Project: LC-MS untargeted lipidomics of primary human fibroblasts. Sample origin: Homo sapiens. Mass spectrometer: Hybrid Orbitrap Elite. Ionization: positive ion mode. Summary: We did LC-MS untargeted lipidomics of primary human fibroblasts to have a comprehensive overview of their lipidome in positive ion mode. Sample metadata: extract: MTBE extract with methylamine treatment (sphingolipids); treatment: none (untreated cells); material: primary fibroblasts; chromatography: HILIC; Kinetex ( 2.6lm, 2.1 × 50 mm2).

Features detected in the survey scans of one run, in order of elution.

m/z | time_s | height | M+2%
259.152 | 310 | 5.7e3 | -
295.227 | 310 | 5.2e3 | -
209.138 | 310 | 5.1e3 | -
374.290 | 310 | 4.6e3 | -
343.924 | 311 | 7.1e3 | -
686.200 | 311 | 5.6e3 | -
440.358 | 311 | 5.5e3 | -
309.063 | 311 | 5.4e3 | -
407.056 | 311 | 5.0e3 | -
224.186 | 311 | 4.6e3 | -
330.892 | 311 | 3.9e3 | -
512.217 | 311 | 9.1e3 | -
312.920 | 311 | 7.2e3 | -
591.364 | 311 | 5.7e3 | -
430.389 | 311 | 5.5e3 | -
209.201 | 311 | 5.2e3 | -
530.369 | 311 | 3.9e3 | -
737.440 | 312 | 6.1e3 | -
394.353 | 312 | 5.0e3 | -
228.196 | 313 | 9.8e3 | -
722.527 | 313 | 6.7e3 | -
268.139 | 313 | 5.4e3 | -
450.321 | 314 | 5.9e3 | -
296.295 | 314 | 4.9e3 | -
556.384 | 314 | 4.3e3 | -
296.207 | 315 | 8.5e3 | -
261.131 | 315 | 5.9e3 | -
455.348 | 315 | 5.6e3 | -
664.624 | 315 | 4.2e3 | -
290.284 | 315 | 3.8e3 | -
234.222 | 315 | 1.0e4 | -
500.358 | 315 | 5.8e3 | -
416.337 | 315 | 5.4e3 | -
430.316 | 315 | 5.3e3 | -
441.332 | 316 | 5.3e3 | -
592.420 | 316 | 5.0e3 | -
220.170 | 316 | 3.7e3 | -
281.267 | 316 | 3.5e3 | -
206.242 | 317 | 1.4e4 | -
414.321 | 317 | 6.9e3 | -
267.196 | 317 | 6.1e3 | -
289.140 | 317 | 6.0e3 | -
442.400 | 317 | 5.4e3 | -
378.358 | 317 | 4.9e3 | -
252.217 | 317 | 4.9e3 | -
227.176 | 317 | 4.5e3 | -
393.291 | 317 | 3.4e3 | -
206.847 | 317 | 3.4e3 | -
385.061 | 318 | 8.4e3 | -
306.135 | 318 | 6.9e3 | -
344.228 | 318 | 6.5e3 | -
300.202 | 318 | 6.3e3 | -
834.239 | 318 | 6.2e3 | -
737.546 | 318 | 5.9e3 | -
262.253 | 318 | 5.5e3 | -
513.836 | 318 | 3.6e3 | -
363.312 | 319 | 6.5e3 | -
332.280 | 319 | 4.1e3 | -
460.327 | 319 | 3.3e3 | -
283.098 | 320 | 1.5e4 | -
360.170 | 320 | 9.0e3 | -
233.065 | 320 | 6.9e3 | -
463.316 | 320 | 6.1e3 | -
210.134 | 320 | 5.5e3 | -
312.238 | 320 | 5.4e3 | -
483.378 | 320 | 4.8e3 | -
496.421 | 320 | 4.3e3 | -
223.169 | 320 | 3.9e3 | -
467.301 | 320 | 1.1e4 | -
332.213 | 320 | 6.9e3 | -
364.342 | 320 | 6.3e3 | -
636.592 | 320 | 5.5e3 | -
472.363 | 320 | 5.2e3 | -
404.236 | 320 | 5.0e3 | -
261.131 | 320 | 4.8e3 | -
384.347 | 320 | 4.5e3 | -
907.260 | 320 | 4.2e3 | -
298.223 | 320 | 3.7e3 | -
407.206 | 321 | 7.1e3 | -
498.379 | 321 | 6.5e3 | -
210.185 | 321 | 6.4e3 | -
230.186 | 321 | 4.9e3 | -
295.212 | 322 | 9.2e3 | -
611.184 | 322 | 6.4e3 | -
346.032 | 322 | 4.8e3 | -
512.394 | 322 | 4.7e3 | -
388.342 | 323 | 1.4e4 | -
315.178 | 323 | 6.4e3 | -
1146.332 | 323 | 5.3e3 | -
237.149 | 323 | 5.0e3 | -
328.285 | 323 | 4.4e3 | -
217.107 | 324 | 1.3e4 | -
239.149 | 324 | 1.1e4 | -
356.192 | 324 | 7.0e3 | -
313.127 | 324 | 6.6e3 | -
251.201 | 324 | 5.3e3 | -
430.353 | 324 | 4.1e3 | -
363.293 | 325 | 1.1e4 | -
268.212 | 325 | 6.9e3 | -
297.243 | 325 | 6.3e3 | -
374.290 | 325 | 6.0e3 | -
512.334 | 325 | 2.4e3 | -
347.183 | 325 | 6.8e3 | -
354.249 | 325 | 6.1e3 | -
310.231 | 325 | 5.9e3 | -
277.201 | 325 | 5.2e3 | -
309.063 | 325 | 4.9e3 | -
298.274 | 325 | 4.0e3 | -
344.035 | 326 | 6.0e3 | -
400.350 | 326 | 5.8e3 | -
382.927 | 326 | 5.3e3 | -
303.948 | 326 | 4.7e3 | -
288.217 | 326 | 4.1e3 | -
303.178 | 326 | 3.6e3 | -
287.078 | 328 | 1.5e4 | -
484.363 | 328 | 4.8e3 | -
368.885 | 328 | 4.2e3 | -
494.812 | 329 | 2.2e4 | -
514.373 | 329 | 7.7e3 | -
437.345 | 329 | 7.6e3 | -
358.295 | 329 | 6.4e3 | -
208.133 | 329 | 5.8e3 | -
486.342 | 329 | 5.7e3 | -
222.149 | 329 | 5.7e3 | -
570.457 | 329 | 4.9e3 | -
288.955 | 329 | 4.7e3 | -
540.426 | 329 | 3.6e3 | -
286.958 | 329 | 1.4e4 | -
414.321 | 329 | 6.0e3 | -
400.072 | 330 | 5.5e3 | -
346.032 | 330 | 5.3e3 | -
254.197 | 330 | 4.6e3 | -
274.171 | 330 | 3.1e3 | -
635.390 | 331 | 9.4e3 | -
369.125 | 331 | 6.5e3 | -
500.358 | 331 | 6.3e3 | -
416.301 | 331 | 5.9e3 | -
221.138 | 331 | 5.8e3 | -
470.384 | 331 | 5.7e3 | -
289.085 | 331 | 5.0e3 | -
259.152 | 331 | 4.9e3 | -
484.384 | 331 | 4.3e3 | -
817.715 | 332 | 7.9e3 | -
290.916 | 332 | 7.2e3 | -
526.431 | 332 | 5.7e3 | -
314.269 | 332 | 5.2e3 | -
393.291 | 332 | 4.9e3 | -
398.363 | 332 | 4.2e3 | -
215.128 | 332 | 3.4e3 | -
231.067 | 333 | 1.4e4 | -
311.129 | 333 | 1.4e4 | -
346.137 | 333 | 1.2e4 | -
401.066 | 333 | 1.2e4 | -
285.096 | 333 | 7.2e3 | -
220.206 | 333 | 6.6e3 | -
306.135 | 333 | 5.9e3 | -
313.128 | 333 | 5.0e3 | -
438.379 | 333 | 5.0e3 | -
317.193 | 334 | 1.3e4 | -
402.094 | 334 | 7.6e3 | -
489.314 | 334 | 6.3e3 | -
520.436 | 334 | 5.4e3 | -
259.098 | 334 | 5.1e3 | -
378.358 | 334 | 7.2e3 | -
737.546 | 334 | 6.7e3 | -
556.442 | 334 | 6.7e3 | -
268.139 | 334 | 6.0e3 | -
329.194 | 334 | 5.7e3 | -
408.368 | 334 | 4.9e3 | -
332.331 | 334 | 4.3e3 | -
423.293 | 334 | 3.5e3 | -
476.306 | 335 | 6.6e3 | -
452.394 | 335 | 6.0e3 | -
907.260 | 335 | 5.8e3 | -
367.269 | 335 | 4.2e3 | -
308.207 | 335 | 4.1e3 | -
202.180 | 335 | 3.9e3 | -
789.685 | 336 | 1.5e4 | -
312.165 | 336 | 9.0e3 | -
287.889 | 336 | 7.3e3 | -
225.196 | 336 | 6.9e3 | -
386.082 | 336 | 5.3e3 | -
209.138 | 336 | 3.9e3 | -
422.290 | 337 | 1.2e4 | -
482.405 | 337 | 6.4e3 | -
389.269 | 337 | 6.0e3 | -
400.350 | 337 | 5.2e3 | -
239.106 | 337 | 5.1e3 | -
301.060 | 337 | 5.0e3 | -
353.252 | 337 | 4.9e3 | -
430.389 | 337 | 4.3e3 | -
400.306 | 337 | 4.2e3 | -
352.306 | 337 | 4.1e3 | -
339.345 | 337 | 4.1e3 | -
400.342 | 337 | 3.8e3 | -
834.238 | 337 | 3.7e3 | -
328.892 | 338 | 1.7e4 | -
839.700 | 338 | 7.3e3 | -
435.197 | 338 | 6.8e3 | -
364.342 | 338 | 4.6e3 | -
